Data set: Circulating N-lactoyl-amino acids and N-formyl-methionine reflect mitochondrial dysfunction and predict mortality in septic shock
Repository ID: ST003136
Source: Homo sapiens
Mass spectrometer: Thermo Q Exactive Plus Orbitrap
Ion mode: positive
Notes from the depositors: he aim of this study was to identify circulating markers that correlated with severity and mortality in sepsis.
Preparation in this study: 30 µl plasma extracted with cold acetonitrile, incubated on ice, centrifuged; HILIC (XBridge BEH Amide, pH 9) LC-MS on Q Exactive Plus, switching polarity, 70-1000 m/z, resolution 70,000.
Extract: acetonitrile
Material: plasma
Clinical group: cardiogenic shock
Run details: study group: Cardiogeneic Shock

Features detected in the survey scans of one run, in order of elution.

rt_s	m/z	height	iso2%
217	614.773	1.0e5	-
217	192.106	6.5e4	-
217	613.905	6.1e4	-
217	167.092	6.0e4	-
217	192.069	5.2e4	-
219	177.128	8.0e5	-
219	245.150	4.9e5	-
219	193.122	3.8e5	-
219	259.104	3.5e5	-
219	369.154	2.8e5	-
219	509.335	2.8e5	-
219	147.065	1.9e5	-
219	149.096	1.5e5	-
219	371.170	1.2e5	-
219	337.051	1.2e5	-
219	353.160	1.2e5	-
219	351.144	9.2e4	-
219	107.049	9.0e4	-
219	111.044	8.9e4	-
219	285.006	8.7e4	-
219	135.080	8.6e4	-
219	283.008	7.9e4	-
219	417.555	7.3e4	-
219	876.071	7.2e4	-
219	110.035	6.6e4	-
219	83.049	5.8e4	-
219	870.079	5.2e4	-
219	127.061	4.9e4	-
219	394.048	4.8e4	-
220	158.154	4.7e5	-
220	450.048	4.6e5	-
220	552.060	4.5e5	-
220	332.243	3.4e5	-
220	199.083	3.4e5	-
220	478.197	2.9e5	-
220	181.072	2.7e5	-
220	551.062	2.7e5	-
220	100.051	2.3e5	-
220	607.059	1.7e5	-
220	157.072	9.7e4	-
220	418.553	9.5e4	-
220	129.055	9.1e4	-
220	419.552	8.2e4	-
220	301.139	7.9e4	-
220	207.113	7.2e4	-
220	141.999	6.3e4	-
220	365.550	5.9e4	-
220	549.065	5.5e4	-
220	449.047	5.5e4	-
220	254.103	5.4e4	-
220	270.080	5.2e4	-
220	313.545	4.7e4	-
220	142.061	4.6e4	-
220	714.566	4.5e4	-
221	499.057	8.2e5	-
221	280.155	3.8e5	-
221	91.054	3.2e5	-
221	339.048	2.2e5	-
221	207.149	1.5e5	-
221	219.076	1.3e5	-
221	662.061	1.3e5	-
221	139.063	1.1e5	-
221	518.113	9.1e4	-
221	231.170	8.6e4	-
221	234.041	8.0e4	-
221	319.165	6.6e4	-
221	225.123	5.7e4	-
221	630.422	5.5e4	-
221	552.559	4.4e4	-
222	497.060	6.8e5	-
222	84.044	6.7e5	-
222	501.054	6.5e5	-
222	248.092	5.2e5	-
222	129.066	4.8e5	-
222	147.076	4.4e5	-
222	136.076	2.3e5	-
222	495.063	2.3e5	-
222	202.053	2.0e5	-
222	113.107	1.5e5	-
222	445.054	1.4e5	-
222	171.076	1.3e5	-
222	226.107	1.2e5	-
222	101.071	1.2e5	-
222	873.075	1.2e5	-
222	341.045	1.1e5	-
222	603.065	1.0e5	-
222	148.043	9.3e4	-
222	272.186	8.4e4	-
222	723.052	8.1e4	-
222	88.064	7.8e4	-
222	312.547	7.7e4	-
222	871.077	6.8e4	-
222	364.552	6.3e4	-
222	310.550	5.7e4	-
222	421.549	4.9e4	-
222	196.067	4.6e4	-
222	504.208	4.5e4	-
223	391.053	1.1e6	-
223	393.050	1.1e6	-
223	177.044	1.1e6	-
223	240.102	9.6e5	-
223	179.041	9.6e5	-
223	285.047	8.2e5	-
223	442.060	6.8e5	-
223	707.076	5.6e5	-
223	395.047	5.5e5	-
223	283.050	5.1e5	-
223	287.044	5.1e5	-
223	554.057	4.8e5	36
223	389.056	4.7e5	-
223	553.059	3.7e5	-
223	114.055	3.5e5	-
223	721.055	3.4e5	-
223	503.051	3.3e5	-
223	181.038	3.3e5	-
223	79.228	3.1e5	-
223	344.041	3.0e5	-
223	79.006	2.4e5	-
223	550.063	2.4e5	-
223	79.450	2.3e5	-
223	605.062	1.9e5	-
223	152.071	1.8e5	-
223	134.060	1.7e5	-
223	397.044	1.7e5	-
223	289.041	1.7e5	-
223	232.044	1.7e5	-
223	660.064	1.6e5	-
223	128.046	1.5e5	-
223	266.115	1.5e5	-
223	230.046	1.5e5	-
223	874.074	1.4e5	-
223	658.066	1.4e5	-
223	447.051	1.3e5	-
223	452.045	1.3e5	-
223	609.055	1.3e5	-
223	319.129	1.2e5	-
223	302.122	1.1e5	-
223	505.048	1.1e5	-
223	79.672	1.1e5	-
223	78.784	1.1e5	-
223	271.206	1.0e5	-
223	656.069	9.7e4	-
223	872.077	9.5e4	-
223	456.332	9.0e4	-
223	420.550	7.8e4	-
223	664.057	7.4e4	-
223	153.066	7.0e4	-
223	392.051	6.7e4	-
223	93.065	6.6e4	-
223	105.090	6.4e4	-
223	108.081	6.3e4	-
223	553.558	5.1e4	-
223	95.024	4.9e4	-
223	399.041	4.8e4	-
223	71.037	4.8e4	-
223	608.057	4.8e4	-
223	140.034	4.3e4	-
223	246.124	4.3e4	-
223	821.070	4.3e4	-
225	262.032	9.0e5	-
225	144.066	7.3e5	-
225	127.050	6.8e5	6
225	175.112	5.3e5	-
225	76.039	3.1e5	-
225	159.077	2.9e5	-
225	301.118	2.7e5	-
225	440.137	2.0e5	-
225	387.165	1.8e5	-
225	124.039	1.7e5	-
225	313.085	1.6e5	-
225	500.286	1.5e5	-
225	224.092	1.5e5	-
225	132.989	1.3e5	-
225	141.066	1.3e5	-
225	102.055	1.3e5	-
225	158.081	1.3e5	-
225	98.060	1.3e5	-
225	138.055	1.2e5	-
225	160.097	1.2e5	-
225	217.107	1.0e5	-
225	322.032	1.0e5	-
225	146.081	1.0e5	-
225	100.039	1.0e5	-
225	153.041	9.8e4	-
225	118.050	9.6e4	-
225	145.061	9.2e4	-
225	190.107	9.0e4	-
225	261.087	8.7e4	-
225	131.082	7.8e4	-
225	596.250	7.6e4	-
225	471.176	7.5e4	-
225	211.133	7.5e4	-
225	271.227	7.3e4	-
225	132.066	7.0e4	-
225	126.022	6.9e4	-
225	140.046	6.3e4	-
225	204.123	6.0e4	-
225	97.065	5.9e4	-
225	167.107	5.8e4	-
225	173.092	5.3e4	-
